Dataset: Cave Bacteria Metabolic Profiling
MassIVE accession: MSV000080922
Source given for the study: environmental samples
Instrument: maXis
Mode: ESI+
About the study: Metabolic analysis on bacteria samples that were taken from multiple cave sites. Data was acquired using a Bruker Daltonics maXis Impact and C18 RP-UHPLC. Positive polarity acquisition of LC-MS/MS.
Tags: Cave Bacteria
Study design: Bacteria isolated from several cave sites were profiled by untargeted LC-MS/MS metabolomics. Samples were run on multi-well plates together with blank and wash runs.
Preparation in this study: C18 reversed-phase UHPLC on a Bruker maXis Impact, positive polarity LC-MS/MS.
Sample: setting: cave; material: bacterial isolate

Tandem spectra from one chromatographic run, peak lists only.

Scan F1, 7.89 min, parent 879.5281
68.982 <7>
95.086 <8>
97.098 <7>
109.102 <9>
109.116 <8>
115.091 <8>
121.111 <7>
149.133 <8>
159.030 <11>
167.144 <16>
185.156 <16>
240.849 <7>
241.181 <11>
259.190 <100>
260.190 <16>
261.219 <7>
265.250 <28>
283.270 <8>
324.663 <8>
339.289 <75>
340.287 <13>
340.346 <9>
341.286 <10>
342.966 <7>
357.298 <19>
397.254 <7>
431.387 <14>
449.392 <11>
450.398 <9>
497.221 <10>
499.226 <8>
523.433 <60>
524.436 <21>
525.456 <16>
644.041 <8>
739.453 <9>

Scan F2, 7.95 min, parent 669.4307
89.062 <5>
97.099 <6>
109.102 <7>
111.076 <4>
121.098 <6>
123.117 <10>
133.086 <13>
149.133 <19>
151.151 <4>
155.003 <5>
167.143 <15>
177.115 <5>
185.160 <6>
239.236 <10>
241.179 <16>
242.183 <5>
259.187 <10>
313.274 <13>
314.275 <4>
351.245 <5>
415.242 <5>
455.992 <4>
459.273 <9>
459.786 <4>
495.408 <4>
497.416 <100>
498.421 <47>
499.423 <9>
539.996 <4>
622.029 <15>
622.136 <4>
624.037 <5>
667.411 <6>

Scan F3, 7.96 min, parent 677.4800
89.062 <3>
110.903 <3>
111.085 <3>
121.099 <3>
133.094 <3>
137.138 <3>
139.109 <6>
140.113 <3>
194.181 <3>
214.142 <3>
225.209 <4>
231.159 <20>
232.159 <3>
247.245 <5>
259.191 <5>
260.185 <4>
265.250 <6>
283.265 <3>
292.977 <3>
299.262 <3>
339.287 <21>
340.285 <11>
349.235 <3>
351.247 <6>
352.265 <8>
394.087 <3>
421.367 <4>
427.861 <3>
449.133 <3>
466.872 <3>
495.404 <17>
495.454 <4>
496.404 <6>
538.516 <3>
626.348 <4>
677.479 <100>

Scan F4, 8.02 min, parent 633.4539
137.129 <4>
144.062 <4>
145.080 <4>
162.915 <7>
164.920 <5>
167.053 <4>
188.010 <6>
215.103 <4>
231.104 <4>
246.085 <5>
260.991 <6>
268.253 <4>
283.997 <4>
301.138 <10>
302.145 <6>
303.229 <4>
306.348 <5>
306.797 <5>
314.906 <5>
323.233 <5>
326.989 <4>
327.226 <6>
334.173 <5>
336.255 <6>
349.236 <5>
351.250 <20>
352.252 <6>
370.059 <4>
373.237 <7>
379.196 <4>
393.233 <5>
477.124 <4>
477.263 <4>
492.159 <5>
519.177 <4>
633.454 <100>

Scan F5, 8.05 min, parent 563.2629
48.047 <2>
87.056 <3>
88.112 <3>
123.114 <2>
223.124 <2>
235.179 <2>
238.191 <2>
263.159 <2>
277.175 <2>
277.210 <4>
283.190 <3>
286.996 <2>
295.237 <3>
304.105 <2>
309.210 <4>
311.264 <2>
314.695 <2>
327.224 <3>
351.260 <4>
352.245 <3>
358.782 <2>
363.180 <2>
374.235 <3>
399.146 <3>
432.227 <2>
458.168 <2>
489.239 <2>
503.247 <5>
504.257 <3>
505.256 <3>
506.274 <2>
519.313 <2>
520.247 <4>
520.550 <2>
561.372 <4>
563.263 <100>

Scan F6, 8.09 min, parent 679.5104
305.243 <14>
351.249 <100>
352.251 <18>
353.261 <8>

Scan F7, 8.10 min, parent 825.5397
305.243 <5>
351.249 <28>
352.249 <7>
497.275 <100>
498.282 <25>
499.281 <8>

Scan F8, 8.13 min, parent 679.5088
117.093 <4>
146.913 <6>
148.096 <5>
173.093 <4>
178.878 <5>
183.138 <4>
186.883 <4>
188.064 <4>
202.096 <5>
229.140 <6>
236.052 <4>
251.046 <5>
253.081 <5>
284.184 <5>
303.233 <7>
304.253 <5>
305.243 <19>
319.249 <5>
343.076 <4>
347.286 <5>
349.231 <6>
349.261 <11>
351.162 <5>
351.251 <100>
351.299 <7>
352.250 <27>
353.264 <9>
354.061 <4>
355.220 <6>
355.439 <4>
491.273 <5>
499.066 <5>
519.254 <4>
540.636 <4>
618.092 <4>
652.874 <5>

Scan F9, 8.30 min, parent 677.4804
95.086 <9>
96.087 <4>
123.116 <5>
149.132 <19>
150.131 <4>
151.146 <4>
167.143 <13>
185.152 <8>
221.226 <6>
239.234 <18>
240.243 <10>
241.178 <11>
257.244 <7>
259.189 <67>
260.194 <12>
313.274 <100>
314.275 <21>
351.250 <17>
497.418 <67>
497.503 <5>
498.421 <21>
499.430 <5>
538.494 <4>

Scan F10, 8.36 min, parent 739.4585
95.090 <6>
117.095 <4>
147.123 <5>
163.151 <5>
164.007 <4>
167.151 <6>
195.002 <4>
199.028 <5>
265.245 <5>
283.107 <5>
283.265 <6>
298.120 <4>
315.796 <5>
333.284 <4>
365.211 <4>
386.165 <4>
395.312 <5>
401.226 <5>
408.988 <4>
413.263 <4>
429.219 <7>
431.214 <5>
438.343 <4>
457.205 <7>
459.202 <5>
525.448 <5>
537.303 <5>
547.545 <4>
553.243 <5>
563.421 <18>
563.476 <7>
592.188 <4>
600.396 <6>
627.274 <5>
693.443 <7>
739.461 <100>

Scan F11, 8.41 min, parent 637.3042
117.074 <5>
133.103 <5>
147.117 <15>
239.044 <9>
260.992 <6>
295.105 <4>
337.022 <50>
338.027 <13>
351.179 <5>
393.085 <47>
394.092 <9>
449.142 <5>
469.117 <10>
470.120 <5>
525.179 <57>
526.190 <9>
581.242 <100>
582.247 <41>
583.249 <9>
637.305 <37>

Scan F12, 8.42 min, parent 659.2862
164.900 <8>
167.079 <7>
211.231 <8>
232.135 <9>
247.894 <9>
273.225 <8>
279.187 <9>
284.807 <7>
297.136 <6>
321.233 <8>
323.197 <8>
327.236 <7>
328.223 <10>
329.229 <7>
330.241 <8>
335.119 <8>
335.286 <7>
338.027 <6>
355.222 <6>
357.193 <15>
359.245 <6>
360.202 <8>
361.234 <7>
377.267 <6>
378.341 <6>
381.340 <9>
410.074 <7>
411.218 <6>
448.212 <8>
452.176 <6>
538.499 <7>
548.345 <7>
549.822 <6>
581.257 <7>
639.273 <8>
659.282 <100>

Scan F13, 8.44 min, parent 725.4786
97.098 <3>
109.100 <3>
111.083 <3>
120.970 <4>
123.116 <4>
127.040 <3>
141.077 <2>
186.164 <2>
201.123 <2>
203.098 <2>
247.242 <3>
257.069 <2>
268.856 <2>
284.101 <2>
300.276 <3>
322.654 <2>
324.227 <3>
339.289 <4>
340.294 <4>
372.139 <2>
394.285 <2>
427.126 <2>
435.327 <3>
443.223 <9>
444.152 <2>
444.230 <4>
474.163 <3>
513.847 <2>
523.321 <12>
524.317 <7>
524.445 <3>
525.441 <3>
526.326 <2>
551.491 <4>
563.434 <7>
725.478 <100>

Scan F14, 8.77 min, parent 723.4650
141.057 <12>
149.067 <12>
177.030 <14>
184.132 <11>
195.002 <19>
197.083 <12>
211.983 <12>
225.114 <12>
225.153 <14>
257.145 <12>
259.086 <13>
280.071 <14>
313.054 <11>
319.288 <13>
323.229 <14>
333.229 <13>
338.156 <11>
352.244 <12>
379.161 <11>
381.292 <16>
385.262 <12>
409.236 <11>
414.290 <12>
424.258 <13>
446.722 <15>
470.257 <12>
481.915 <12>
523.320 <19>
523.426 <12>
524.313 <17>
563.494 <11>
577.182 <11>
580.502 <12>
684.489 <12>
721.520 <11>
723.458 <100>

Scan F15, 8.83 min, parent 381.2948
79.061 <52>
97.100 <83>
107.087 <39>
111.085 <47>
114.090 <45>
119.087 <40>
121.102 <42>
123.119 <73>
133.087 <43>
137.126 <43>
146.013 <63>
175.149 <44>
176.108 <40>
182.171 <42>
194.089 <42>
195.171 <47>
199.151 <42>
200.162 <49>
211.138 <46>
214.244 <100>
221.096 <56>
225.093 <40>
233.226 <46>
237.079 <42>
243.137 <38>
246.106 <45>
254.252 <44>
268.292 <52>
280.300 <38>
307.211 <38>
336.346 <40>
338.182 <40>
338.341 <91>
340.360 <40>
365.195 <42>
379.242 <67>

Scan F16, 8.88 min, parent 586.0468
116.076 <14>
118.089 <9>
159.146 <9>
177.130 <10>
186.891 <9>
248.053 <9>
262.148 <10>
268.933 <9>
273.216 <8>
292.178 <9>
293.229 <11>
294.200 <10>
301.143 <22>
305.169 <8>
307.225 <10>
309.945 <10>
311.262 <9>
314.934 <9>
382.256 <8>
385.164 <8>
392.037 <10>
402.082 <9>
409.083 <11>
413.968 <14>
455.983 <23>
475.990 <13>
479.427 <9>
493.990 <9>
538.018 <8>
544.770 <9>
558.013 <100>
558.087 <9>
560.028 <14>
583.406 <10>
583.557 <9>
586.048 <21>

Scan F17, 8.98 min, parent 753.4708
89.064 <12>
97.029 <10>
110.073 <11>
110.103 <14>
116.106 <12>
117.091 <11>
138.906 <9>
162.012 <12>
185.153 <11>
231.166 <11>
251.118 <11>
253.148 <11>
258.904 <11>
266.261 <11>
275.206 <10>
284.798 <9>
308.879 <11>
314.000 <12>
318.220 <11>
334.111 <10>
339.286 <10>
341.300 <12>
365.089 <11>
387.348 <13>
387.892 <11>
396.181 <10>
437.195 <10>
471.218 <20>
480.272 <10>
502.219 <10>
523.316 <19>
544.186 <10>
551.500 <10>
589.066 <10>
591.425 <14>
753.471 <100>

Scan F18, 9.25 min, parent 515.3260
105.068 <10>
106.979 <12>
109.070 <9>
120.078 <11>
132.103 <10>
153.088 <10>
184.131 <9>
197.034 <34>
197.214 <10>
215.038 <17>
218.203 <10>
221.117 <9>
223.033 <10>
243.868 <12>
265.152 <10>
265.294 <10>
291.077 <17>
297.193 <11>
311.935 <10>
329.144 <12>
342.920 <10>
346.134 <11>
347.139 <98>
348.143 <20>
349.158 <10>
349.188 <9>
353.084 <12>
360.276 <12>
364.173 <10>
385.167 <10>
403.199 <100>
404.207 <28>
405.204 <16>
436.325 <9>
459.264 <25>
513.505 <11>

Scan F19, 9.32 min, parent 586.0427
100.090 <10>
110.065 <7>
150.046 <7>
150.093 <7>
164.919 <9>
173.121 <8>
192.175 <7>
212.185 <7>
228.905 <6>
231.120 <6>
245.227 <7>
245.924 <7>
247.811 <8>
256.252 <6>
263.962 <9>
287.943 <7>
290.007 <7>
305.182 <7>
314.969 <7>
331.286 <8>
351.258 <8>
373.953 <7>
393.980 <10>
394.019 <7>
411.966 <9>
413.977 <10>
419.247 <7>
455.993 <14>
475.998 <11>
510.116 <7>
511.275 <7>
549.432 <8>
558.017 <100>
559.009 <7>
559.019 <15>
586.050 <39>

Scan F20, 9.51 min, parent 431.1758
95.087 <3>
97.064 <3>
119.080 <2>
125.064 <3>
134.073 <3>
137.130 <3>
143.092 <4>
145.063 <3>
146.910 <3>
151.964 <2>
164.982 <4>
177.130 <3>
179.013 <3>
181.983 <4>
196.991 <3>
207.208 <3>
212.121 <3>
223.027 <3>
235.099 <3>
245.109 <3>
300.940 <3>
303.286 <3>
304.142 <3>
304.280 <3>
313.225 <2>
317.209 <2>
330.230 <3>
337.290 <3>
343.296 <3>
397.269 <3>
415.141 <6>
416.150 <7>
417.134 <2>
418.154 <3>
429.209 <3>
431.174 <100>

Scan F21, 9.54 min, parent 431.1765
96.082 <8>
107.084 <6>
114.090 <6>
119.089 <12>
123.116 <6>
127.091 <6>
128.079 <5>
131.079 <6>
135.078 <6>
150.022 <6>
164.981 <7>
165.957 <8>
169.122 <6>
177.085 <6>
180.100 <6>
182.128 <7>
185.074 <5>
188.066 <6>
251.037 <6>
261.186 <6>
267.117 <6>
282.955 <7>
303.054 <7>
324.126 <5>
333.188 <6>
338.333 <6>
344.170 <6>
357.265 <5>
387.324 <5>
388.177 <6>
393.313 <6>
415.148 <11>
416.148 <7>
417.130 <5>
429.316 <7>
431.177 <100>

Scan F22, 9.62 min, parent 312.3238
91.053 <6>
98.983 <5>
102.091 <16>
116.110 <6>
121.032 <6>
130.118 <6>
138.082 <6>
153.137 <6>
156.143 <6>
158.156 <6>
159.116 <11>
165.101 <6>
172.079 <6>
184.075 <7>
187.138 <6>
195.137 <11>
200.142 <5>
209.133 <6>
210.884 <6>
218.814 <6>
219.874 <6>
223.155 <6>
227.134 <7>
231.108 <5>
236.134 <6>
244.139 <5>
252.114 <7>
256.270 <7>
265.230 <5>
269.122 <9>
277.071 <5>
283.153 <5>
285.156 <5>
293.221 <5>
310.316 <9>
312.325 <100>

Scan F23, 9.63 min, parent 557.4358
84.086 <1>
86.095 <1>
89.058 <1>
107.051 <1>
109.097 <1>
115.949 <1>
139.069 <1>
168.121 <1>
176.118 <1>
177.119 <1>
178.883 <1>
182.138 <1>
190.100 <1>
190.898 <1>
191.143 <2>
197.195 <1>
207.165 <1>
211.092 <1>
230.170 <1>
235.174 <1>
254.290 <1>
283.132 <1>
285.139 <1>
287.133 <1>
312.079 <1>
341.134 <1>
357.145 <1>
367.176 <1>
419.366 <2>
458.928 <1>
500.972 <1>
513.034 <1>
523.532 <1>
554.373 <1>
555.424 <1>
557.436 <100>

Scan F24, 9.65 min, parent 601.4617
127.109 <5>
137.135 <4>
140.013 <4>
143.983 <4>
147.112 <5>
155.089 <5>
158.092 <4>
162.906 <5>
173.158 <4>
180.992 <4>
182.968 <4>
184.089 <4>
219.141 <4>
227.101 <5>
249.039 <4>
263.159 <4>
265.191 <5>
284.224 <5>
293.177 <6>
301.140 <4>
322.235 <5>
329.263 <7>
331.174 <4>
333.281 <5>
342.122 <6>
346.134 <4>
349.957 <4>
381.261 <4>
414.965 <4>
443.266 <4>
455.999 <4>
499.313 <5>
558.035 <5>
562.372 <5>
598.617 <4>
601.461 <100>

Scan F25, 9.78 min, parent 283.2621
92.051 <67>
95.087 <67>
97.068 <71>
102.094 <65>
106.067 <55>
107.084 <78>
111.086 <55>
116.110 <73>
128.108 <60>
133.085 <53>
134.096 <66>
135.120 <68>
142.076 <60>
143.083 <56>
145.099 <69>
157.102 <60>
159.077 <100>
161.065 <63>
163.104 <59>
173.095 <88>
173.134 <57>
179.868 <70>
183.112 <85>
185.128 <83>
199.113 <70>
203.877 <58>
213.040 <56>
213.126 <58>
215.143 <75>
238.089 <55>
241.204 <55>
242.162 <75>
243.172 <54>
253.102 <57>
270.201 <65>
281.132 <56>

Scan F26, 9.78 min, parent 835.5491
95.094 <5>
99.084 <5>
109.031 <5>
137.135 <5>
149.130 <4>
151.147 <4>
165.175 <6>
207.242 <5>
222.147 <6>
233.116 <4>
303.231 <6>
311.253 <6>
338.263 <4>
339.284 <5>
369.264 <8>
430.297 <5>
431.196 <4>
521.437 <5>
526.296 <4>
535.278 <8>
536.275 <12>
536.413 <5>
537.304 <11>
538.297 <7>
555.331 <5>
575.815 <4>
589.477 <4>
620.512 <7>
641.517 <10>
657.484 <4>
730.591 <4>
817.540 <41>
818.549 <22>
819.544 <10>
820.573 <5>
835.549 <100>

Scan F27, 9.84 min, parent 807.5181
109.101 <13>
123.109 <10>
136.029 <10>
137.105 <12>
137.135 <11>
177.185 <14>
195.145 <10>
215.178 <12>
233.171 <11>
233.219 <10>
261.228 <18>
279.231 <46>
280.227 <14>
280.959 <11>
302.957 <10>
307.102 <11>
313.278 <10>
319.215 <17>
339.285 <73>
353.265 <26>
356.262 <10>
371.156 <10>
375.249 <10>
391.285 <10>
419.350 <10>
437.185 <11>
505.355 <10>
524.279 <10>
535.291 <10>
617.509 <52>
618.514 <19>
631.489 <12>
640.327 <10>
768.525 <10>
805.541 <38>
807.523 <100>

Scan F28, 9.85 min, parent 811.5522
95.084 <22>
109.099 <14>
125.100 <11>
137.131 <11>
149.135 <9>
151.145 <8>
153.122 <10>
155.107 <10>
165.160 <9>
185.120 <8>
187.145 <9>
191.177 <9>
195.138 <14>
196.168 <8>
233.229 <9>
246.165 <8>
251.238 <16>
252.238 <11>
261.218 <12>
265.250 <8>
279.230 <78>
280.235 <11>
294.239 <16>
295.251 <14>
297.242 <8>
339.286 <100>
340.290 <31>
353.265 <85>
354.262 <14>
617.513 <86>
618.512 <48>
619.521 <10>
632.523 <18>
633.519 <10>
808.525 <12>
809.531 <9>

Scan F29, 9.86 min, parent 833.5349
123.083 <3>
135.117 <8>
147.127 <4>
149.130 <3>
181.150 <4>
247.151 <4>
275.271 <5>
285.118 <3>
311.265 <5>
319.223 <10>
320.224 <4>
341.280 <3>
355.273 <3>
369.775 <4>
375.246 <4>
394.248 <4>
425.342 <4>
474.144 <3>
495.402 <6>
510.309 <4>
537.300 <12>
537.386 <4>
538.305 <8>
551.275 <11>
551.324 <3>
552.270 <4>
555.291 <3>
581.836 <4>
605.548 <3>
618.499 <6>
620.518 <4>
657.499 <7>
658.515 <5>
671.506 <4>
817.535 <5>
833.535 <100>

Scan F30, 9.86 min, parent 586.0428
89.062 <9>
111.116 <8>
186.961 <8>
191.954 <8>
211.095 <8>
217.159 <8>
224.127 <8>
227.020 <10>
248.983 <8>
250.179 <8>
250.255 <10>
257.048 <9>
259.172 <8>
270.964 <8>
287.251 <9>
308.930 <8>
321.098 <8>
333.043 <8>
349.965 <9>
351.953 <9>
393.971 <9>
411.107 <9>
412.971 <11>
413.979 <12>
419.338 <10>
457.983 <8>
458.971 <9>
474.074 <8>
475.991 <9>
476.996 <8>
496.000 <8>
540.047 <8>
558.017 <100>
558.999 <11>
583.544 <8>
586.044 <36>

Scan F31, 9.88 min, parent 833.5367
52.078 <7>
165.157 <6>
187.151 <7>
195.001 <6>
219.167 <8>
230.034 <7>
234.243 <6>
237.237 <6>
243.211 <6>
259.848 <6>
279.224 <9>
281.129 <7>
295.154 <6>
319.225 <11>
332.249 <6>
339.279 <9>
340.291 <5>
369.255 <7>
375.249 <6>
389.914 <6>
413.250 <6>
421.298 <6>
429.168 <6>
462.187 <5>
523.491 <6>
537.303 <10>
551.283 <13>
555.066 <6>
657.502 <10>
658.058 <6>
678.400 <6>
687.048 <6>
711.123 <6>
796.571 <6>
815.510 <6>
833.535 <100>

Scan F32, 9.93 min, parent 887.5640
95.086 <2>
109.031 <1>
109.099 <1>
111.114 <1>
127.044 <2>
135.124 <1>
143.142 <1>
145.052 <3>
146.056 <1>
185.125 <1>
207.217 <3>
300.261 <1>
351.260 <1>
369.262 <2>
370.268 <3>
371.271 <1>
387.271 <2>
388.270 <3>
389.277 <2>
409.245 <1>
419.276 <1>
514.290 <1>
523.450 <1>
537.408 <1>
572.281 <1>
595.411 <1>
622.030 <2>
725.512 <2>
726.525 <1>
749.696 <1>
815.056 <1>
838.978 <1>
857.463 <1>
869.618 <1>
876.837 <1>
887.564 <100>

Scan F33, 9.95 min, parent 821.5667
97.025 <7>
112.152 <8>
113.092 <7>
135.117 <8>
145.053 <9>
149.134 <10>
191.142 <9>
235.175 <7>
245.158 <7>
247.198 <7>
263.236 <9>
266.260 <9>
293.204 <7>
311.247 <6>
338.269 <8>
339.158 <7>
339.280 <7>
346.156 <8>
351.245 <7>
360.107 <8>
388.224 <7>
410.289 <9>
457.269 <8>
466.286 <7>
487.169 <7>
523.321 <14>
524.321 <11>
537.380 <7>
539.319 <17>
563.867 <7>
587.257 <7>
592.490 <7>
659.529 <12>
805.541 <8>
819.548 <30>
821.566 <100>

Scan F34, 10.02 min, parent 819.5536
87.042 <5>
107.086 <4>
109.106 <4>
131.093 <4>
140.065 <3>
151.151 <5>
153.125 <4>
175.151 <4>
191.902 <3>
209.153 <4>
229.190 <4>
230.151 <4>
233.110 <3>
251.237 <3>
279.227 <6>
319.223 <8>
321.223 <6>
339.293 <5>
345.218 <4>
353.264 <7>
353.289 <4>
367.193 <4>
404.276 <3>
413.264 <4>
475.404 <3>
523.327 <6>
524.339 <4>
525.358 <3>
537.301 <12>
577.477 <4>
606.526 <3>
618.516 <5>
657.500 <5>
657.589 <4>
816.447 <4>
819.551 <100>

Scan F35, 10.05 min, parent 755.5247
91.054 <10>
109.101 <12>
123.114 <14>
125.095 <14>
135.115 <27>
137.135 <16>
141.019 <20>
149.136 <14>
163.147 <11>
197.045 <13>
219.213 <13>
223.204 <10>
233.223 <11>
237.223 <17>
251.236 <11>
265.253 <19>
297.241 <66>
298.243 <27>
299.249 <17>
311.256 <95>
311.325 <11>
312.260 <22>
313.275 <13>
325.270 <100>
326.275 <20>
327.280 <12>
339.286 <94>
340.294 <33>
349.231 <10>
433.263 <12>
487.281 <11>
561.487 <83>
562.481 <23>
563.505 <14>
564.484 <13>
737.500 <10>

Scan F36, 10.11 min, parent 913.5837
95.102 <3>
97.025 <3>
111.121 <3>
127.042 <3>
128.034 <3>
132.064 <3>
145.056 <3>
191.985 <3>
207.197 <3>
212.089 <3>
233.098 <3>
235.054 <3>
255.108 <3>
255.200 <3>
259.124 <3>
291.152 <3>
299.250 <3>
307.240 <3>
322.242 <3>
358.928 <3>
364.997 <4>
369.257 <5>
388.274 <4>
460.233 <3>
474.265 <3>
477.213 <3>
630.477 <3>
669.957 <3>
694.540 <3>
714.031 <3>
760.501 <4>
806.595 <3>
843.118 <4>
844.648 <4>
878.310 <4>
913.584 <100>

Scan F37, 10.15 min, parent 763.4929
101.073 <4>
190.897 <4>
199.019 <7>
216.036 <4>
258.971 <4>
284.818 <4>
299.095 <4>
309.196 <5>
311.266 <5>
312.265 <7>
314.259 <4>
340.301 <4>
341.799 <4>
344.229 <4>
351.239 <4>
363.124 <4>
389.267 <4>
393.269 <5>
395.224 <4>
398.300 <4>
421.225 <5>
422.245 <4>
428.370 <4>
459.265 <4>
461.410 <4>
481.224 <7>
481.276 <8>
495.267 <5>
509.080 <4>
509.263 <25>
510.273 <11>
549.494 <4>
587.454 <6>
695.075 <4>
760.842 <7>
763.492 <100>

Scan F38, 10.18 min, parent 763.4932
168.041 <9>
175.123 <8>
179.133 <7>
200.052 <8>
226.069 <8>
229.149 <10>
261.147 <8>
269.824 <8>
279.150 <7>
284.147 <9>
286.858 <7>
323.196 <9>
328.240 <8>
332.148 <8>
349.872 <8>
356.075 <7>
385.757 <8>
391.215 <7>
399.062 <7>
438.196 <7>
449.137 <8>
476.094 <8>
481.248 <9>
491.338 <8>
497.247 <9>
509.268 <9>
511.281 <9>
524.356 <10>
537.295 <8>
547.470 <8>
565.370 <8>
598.248 <9>
629.484 <10>
760.831 <10>
761.871 <7>
763.492 <100>

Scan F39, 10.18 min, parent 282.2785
81.073 <49>
92.047 <46>
93.068 <53>
105.068 <44>
109.103 <45>
122.029 <43>
129.066 <46>
133.066 <50>
133.087 <41>
135.120 <51>
143.080 <49>
145.098 <78>
149.062 <41>
149.095 <59>
149.128 <45>
150.023 <100>
150.078 <42>
151.113 <45>
155.090 <41>
156.099 <42>
157.094 <39>
166.019 <39>
166.088 <44>
166.163 <48>
180.170 <41>
185.143 <68>
186.109 <46>
187.157 <40>
189.158 <43>
193.096 <43>
209.132 <47>
210.137 <41>
225.127 <69>
225.167 <40>
238.885 <41>
257.194 <39>

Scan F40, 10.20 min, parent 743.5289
83.084 <4>
95.086 <5>
109.099 <4>
123.116 <5>
211.204 <16>
247.236 <5>
265.250 <5>
285.242 <100>
286.244 <19>
287.251 <5>
299.258 <12>
311.257 <13>
312.260 <5>
313.271 <26>
314.275 <8>
325.272 <11>
339.288 <72>
340.291 <23>
341.293 <4>
549.482 <56>
550.488 <24>
551.487 <8>
